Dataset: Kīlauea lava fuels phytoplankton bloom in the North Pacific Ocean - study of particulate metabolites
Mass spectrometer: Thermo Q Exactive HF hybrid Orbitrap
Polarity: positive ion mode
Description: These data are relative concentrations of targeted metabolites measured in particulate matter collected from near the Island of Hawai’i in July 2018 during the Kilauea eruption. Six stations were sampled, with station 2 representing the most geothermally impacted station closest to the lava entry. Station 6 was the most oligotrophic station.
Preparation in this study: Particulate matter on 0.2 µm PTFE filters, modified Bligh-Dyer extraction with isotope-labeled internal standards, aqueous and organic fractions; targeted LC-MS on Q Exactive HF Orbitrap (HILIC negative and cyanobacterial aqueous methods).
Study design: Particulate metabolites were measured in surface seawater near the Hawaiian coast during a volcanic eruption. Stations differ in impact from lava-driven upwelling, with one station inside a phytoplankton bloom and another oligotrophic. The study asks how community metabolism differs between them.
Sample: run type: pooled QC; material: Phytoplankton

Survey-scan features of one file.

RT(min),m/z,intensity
0.87,262.8879,4.1e5
0.87,146.0924,2.0e5
0.87,109.0652,9.4e4
0.87,121.1014,8.7e4
0.87,196.0968,7.4e4
0.87,404.8192,7.2e4
0.87,202.9972,7.6e5
0.87,212.0740,7.5e5
0.87,221.0077,2.9e5
0.87,125.0791,2.7e5
0.87,139.0754,2.6e5
0.87,152.0704,2.2e5
0.87,205.0894,2.2e5
0.87,228.0979,1.4e5
0.87,177.0579,1.2e5
0.87,222.9196,9.8e4
0.87,382.8374,8.3e4
0.87,309.9391,7.8e4
0.88,307.0834,6.2e5
0.88,102.9707,4.4e5
0.88,190.1438,3.5e5
0.88,168.5650,2.7e5
0.88,195.9588,1.8e5
0.88,105.0037,1.7e5
0.88,157.1223,1.4e5
0.88,332.0755,1.3e5
0.88,179.9812,1.0e5
0.88,151.1118,8.1e4
0.88,129.0547,6.6e4
0.88,293.9615,6.6e4
0.88,458.2179,4.7e5
0.88,172.1332,3.6e5
0.88,125.0963,3.1e5
0.88,141.0910,2.6e5
0.88,97.0765,2.6e5
0.88,394.1887,2.5e5
0.88,228.1343,2.2e5
0.88,348.0705,2.0e5
0.88,97.0653,2.0e5
0.88,260.1969,2.0e5
0.88,125.0599,1.8e5
0.88,120.9810,1.7e5
0.88,197.9919,1.5e5
0.88,107.0859,1.4e5
0.88,127.1119,1.2e5
0.88,108.0812,9.0e4
0.88,141.0544,8.1e4
0.88,209.1536,7.7e4
0.88,219.1339,6.5e4
0.88,142.0039,6.1e4
0.89,204.0787,5.4e5
0.89,469.2095,3.3e5
0.89,182.1176,3.3e5
0.89,522.2474,3.3e5
0.89,101.0601,3.2e5
0.89,158.1539,3.1e5
0.89,101.1078,3.0e5
0.89,184.1332,2.9e5
0.89,183.1542,2.6e5
0.89,113.0600,2.3e5
0.89,317.1345,2.1e5
0.89,109.1015,2.0e5
0.89,202.1074,2.0e5
0.89,365.3012,1.5e5
0.89,216.0958,1.3e5
0.89,111.0444,1.3e5
0.89,185.1536,1.2e5
0.89,130.0864,1.2e5
0.89,210.1237,1.0e5
0.89,169.0859,9.8e4
0.89,93.0704,8.1e4
0.89,105.0339,6.6e4
0.89,214.1148,4.9e4
0.89,242.1499,4.0e5
0.89,351.1164,3.4e5
0.89,127.0755,2.5e5
0.89,586.2768,2.4e5
0.89,183.0765,2.1e5
0.89,99.0445,2.0e5
0.89,229.1548,1.6e5
0.89,206.0757,1.6e5
0.89,126.0664,1.2e5
0.89,213.1234,1.1e5
0.89,143.0701,1.1e5
0.89,110.0604,8.3e4
0.89,119.0358,7.2e4
0.89,213.1849,6.7e4
0.89,141.1274,5.1e4
0.90,120.0238,6.6e5
0.90,189.0048,6.1e5
0.90,204.0656,5.3e5
0.90,194.1289,5.2e5
0.90,221.0842,4.2e5
0.90,202.1801,3.8e5
0.90,232.0604,3.7e5
0.90,209.0446,3.1e5
0.90,308.9542,2.0e5
0.90,270.1812,1.8e5
0.90,137.0589,1.8e5
0.90,155.1066,1.5e5
0.90,246.9634,1.5e5
0.90,500.1934,1.4e5
0.90,218.1386,1.4e5
0.90,180.1363,1.2e5
0.90,286.9723,1.1e5
0.90,232.9802,1.1e5
0.90,650.3061,1.1e5
0.90,228.9934,1.0e5
0.90,159.0652,9.9e4
0.90,197.0271,7.7e4
0.90,97.0289,7.5e4
0.90,206.0632,7.5e4
0.90,241.0294,6.5e4
0.90,195.1007,6.0e4
0.90,135.0442,5.6e4
0.90,114.0552,5.1e4
0.90,288.1918,6.4e5
0.90,227.0815,4.8e5
0.90,186.0550,4.2e5
0.90,250.6002,3.8e5
0.90,191.0339,2.8e5
0.90,243.0591,2.4e5
0.90,222.1125,2.1e5
0.90,244.0136,2.0e5
0.90,162.9978,1.8e5
0.90,179.0164,1.7e5
0.90,306.0043,1.7e5
0.90,220.0430,1.6e5
0.90,116.0529,1.4e5
0.90,184.9797,1.4e5
0.90,204.1595,1.3e5
0.90,200.0404,1.2e5
0.90,223.0563,1.2e5
0.90,233.1495,1.2e5
0.90,284.0224,1.1e5
0.90,259.9912,1.0e5
0.90,321.9820,9.6e4
0.90,246.1449,9.2e4
0.90,246.0108,9.2e4
0.90,239.0337,8.9e4
0.90,228.0352,7.8e4
0.90,205.0194,7.5e4
0.90,248.0381,7.1e4
0.90,222.0316,7.0e4
0.90,179.0636,6.3e4
0.90,161.0058,5.6e4
0.91,95.0860,2.6e5
0.91,198.0075,1.6e5
0.91,186.0986,1.4e5
0.91,299.9999,8.2e4
0.92,153.0537,7.5e5
0.92,168.1230,4.4e5
0.92,190.0125,4.3e5
0.92,153.0407,4.2e5
0.92,196.1544,3.4e5
0.92,196.0206,2.9e5
0.92,197.1146,2.6e5
0.92,325.0881,2.4e5
0.92,135.0302,2.3e5
0.92,260.1605,1.7e5
0.92,110.5220,1.5e5
0.92,195.1128,1.5e5
0.92,171.1015,1.3e5
0.92,110.0352,1.1e5
0.92,278.0369,9.8e4
0.92,236.0091,9.6e4
0.92,98.0605,8.4e4
0.92,212.9994,8.0e4
0.92,260.1128,8.0e4
0.92,352.1603,7.0e4
0.92,112.0760,5.4e4
0.92,120.0238,8.5e5
0.92,212.1394,3.0e5
0.92,223.0966,2.2e5
0.92,250.1108,1.9e5
0.92,187.0577,1.7e5
0.92,157.0859,1.6e5
0.92,288.2030,1.6e5
0.92,113.0349,1.1e5
0.92,172.1695,8.2e4
0.92,256.9841,8.0e4
0.92,181.0717,7.0e4
0.92,180.5745,6.4e4
0.92,253.0563,6.3e4
0.92,125.0446,6.1e4
0.92,128.0707,5.9e4
0.92,181.0848,5.0e4
0.93,212.0529,1.6e5
0.93,190.0710,1.3e5
0.93,170.0466,5.5e4
0.93,171.0434,5.1e4
0.93,219.9292,4.9e4
0.93,233.0996,2.3e5
0.93,208.1002,1.7e5
0.93,190.8482,5.3e4
0.94,135.1169,7.9e4
0.94,198.1489,6.8e4
0.94,352.8447,6.5e4
0.94,273.8610,4.9e4
0.94,297.9328,4.8e4
0.94,231.8747,4.4e4
0.94,110.5220,1.5e5
0.94,151.0750,5.2e4
0.94,126.0414,4.7e4
0.94,282.8347,4.3e4
0.94,299.9304,4.1e4
0.95,416.1777,3.7e5
0.95,438.1598,1.1e5
0.95,180.5746,7.9e4
0.95,214.9427,6.4e4
0.95,195.1014,6.3e4
0.95,239.9666,5.7e4
0.95,152.9831,5.5e4
0.95,200.9622,5.3e4
0.95,494.0884,5.1e4
0.95,153.0910,1.8e5
0.95,414.1620,1.6e5
0.95,221.1397,1.0e5
0.95,204.9950,9.7e4
0.95,238.0935,9.6e4
0.95,170.9577,8.7e4
0.95,204.9570,6.9e4
0.95,436.1442,6.5e4
0.95,496.0864,5.6e4
0.95,101.0534,5.3e4
0.95,275.8888,4.3e4
0.95,104.0710,4.2e4
0.95,149.0961,4.0e4
0.96,247.1289,2.0e5
0.96,151.9374,9.1e4
0.96,233.1244,7.6e4
0.96,276.9334,5.6e4
0.96,148.0274,5.3e4
0.96,109.5219,4.6e4
0.96,159.0111,3.8e4
0.96,317.1344,3.7e5
0.96,197.1223,1.4e5
0.96,123.1170,1.1e5
0.96,309.9391,6.6e4
0.96,319.8795,5.6e4
0.96,272.9616,5.2e4
0.96,240.1091,5.1e4
0.96,167.0701,4.7e4
0.97,198.0622,2.7e5
0.97,131.9299,1.6e5
0.97,234.9471,1.1e5
0.97,99.0141,9.7e4
0.97,301.1395,9.0e4
0.97,233.9595,5.4e4
0.97,299.1601,5.0e4
0.97,276.9645,4.3e4
0.97,136.0757,8.4e5
0.97,180.0516,7.9e5
0.97,165.0547,6.1e5
0.97,123.0440,3.6e5
0.97,119.0494,1.9e5
0.97,91.0547,1.8e5
0.97,147.0440,1.6e5
0.97,166.0724,1.3e5
0.97,146.9613,1.3e5
0.97,257.9771,6.8e4
0.97,195.1014,6.3e4
0.97,226.0451,6.1e4
0.97,229.1547,5.1e4
0.97,286.9495,4.8e4
0.97,173.9595,4.5e4
0.97,191.9266,4.0e4
0.98,203.1390,1.4e5
0.98,137.0598,1.1e5
0.98,204.0632,7.7e4
0.98,183.9884,7.3e4
0.98,113.1076,6.0e4
0.98,121.0650,5.6e4
0.98,133.1013,4.1e4
0.98,120.0810,3.9e4
0.99,143.0694,1.3e5
0.99,331.1863,1.1e5
0.99,336.1655,6.5e4
0.99,194.1393,5.4e4
0.99,141.9834,5.2e4
0.99,98.0969,5.0e4
0.99,237.9039,4.8e4
0.99,124.0758,3.4e4
0.99,329.1708,1.1e5
0.99,379.1477,1.0e5
0.99,297.8975,8.2e4
0.99,157.9386,4.4e4
0.99,179.1052,4.2e4
0.99,201.0733,4.0e4
1.00,261.1446,7.1e4
1.00,217.1546,6.4e4
1.00,170.9937,4.5e4
1.00,218.1387,5.4e5
1.00,159.9646,4.4e4
1.00,194.0097,3.9e4
1.01,218.9747,5.8e5
1.01,280.9932,7.2e4
1.01,338.1824,6.2e4
1.01,102.5328,6.0e4
1.01,117.9548,4.5e4
1.01,210.9057,3.9e4
1.01,192.8453,3.8e4
1.01,186.1125,3.8e5
1.01,282.0949,1.1e5
1.01,285.6463,9.9e4
1.01,93.0452,8.8e4
1.01,98.9846,4.5e4
1.01,276.9646,4.0e4
1.01,103.0951,3.5e4
1.02,175.0787,6.9e4
1.02,195.1208,6.9e4
1.02,147.9897,6.5e4
1.02,215.9934,5.2e4
1.02,100.1125,4.2e5
1.02,223.0965,2.0e5
1.02,141.0470,1.8e5
1.02,110.5220,1.7e5
1.02,167.1067,1.4e5
1.02,216.0437,7.0e4
1.02,193.0627,5.4e4
1.02,200.0076,5.0e4
1.02,174.1489,3.9e4
1.02,154.9802,3.8e4
1.02,241.2162,3.7e4
1.03,160.1081,1.7e5
1.03,269.1014,1.7e5
1.03,236.9853,1.5e5
1.03,196.0479,9.2e4
1.03,183.9885,8.7e4
1.03,290.0860,8.2e4
1.03,92.5228,6.7e4
1.03,179.1062,4.4e4
1.03,223.0055,3.5e4
1.03,269.0881,2.4e5
1.03,291.0700,1.8e5
1.03,151.0754,6.2e4
1.03,272.0922,5.2e4
1.03,126.9556,4.8e4
1.04,110.5220,1.7e5
1.04,158.1176,1.2e5
1.04,222.1159,1.2e5
1.04,183.1378,5.8e4
1.04,97.0401,4.8e4
1.04,187.1441,4.7e4
1.04,168.0254,4.5e4
1.05,173.9594,5.7e4
1.05,214.1150,4.5e4
1.05,262.9127,3.7e4
1.05,153.0409,1.4e5
1.05,206.1210,8.0e4
1.05,251.9498,3.9e4
1.05,303.9020,3.7e4
1.06,301.1395,5.4e5
1.06,240.1806,3.9e5
1.06,212.1493,1.8e5
1.06,187.0941,8.4e4
1.06,233.0785,5.3e4
1.06,167.5485,4.7e4
1.06,135.9652,3.3e4
1.07,159.0278,2.9e5
1.07,182.1037,2.8e5
1.07,146.1540,1.6e5
1.07,117.0913,1.1e5
1.07,138.0429,1.0e5
1.07,190.0335,7.3e4
1.07,180.1594,6.7e4
1.07,141.9833,6.0e4
1.07,203.0764,4.1e4
1.07,169.0088,4.0e4
1.07,152.1281,2.3e5
1.07,135.1017,2.2e5
1.07,184.0466,9.8e4
1.07,219.0540,8.4e4
1.07,127.0504,8.3e4
1.07,212.0230,5.0e4
1.07,257.8888,4.4e4
1.08,231.0839,2.7e5
1.08,165.0910,1.2e5
1.08,209.1019,5.3e4
1.08,181.1274,3.3e5
1.08,277.1258,8.5e4
1.09,144.1383,7.9e4
1.09,166.0725,7.0e4
1.09,123.0490,4.4e4
1.09,284.0991,3.9e5
1.09,289.0842,9.4e4
1.09,306.0810,6.4e4
1.10,186.0386,1.3e5
1.10,99.0140,9.9e4
1.10,343.1501,5.5e4
1.10,112.0509,4.8e4
1.11,219.1340,1.2e5
1.11,294.1813,6.8e4
1.11,246.1450,5.2e4
1.11,217.1546,4.9e4
1.11,126.9556,4.8e4
1.11,144.0655,4.5e4
1.11,172.1526,3.4e4
1.11,141.9834,6.5e4
1.11,183.9652,3.5e4
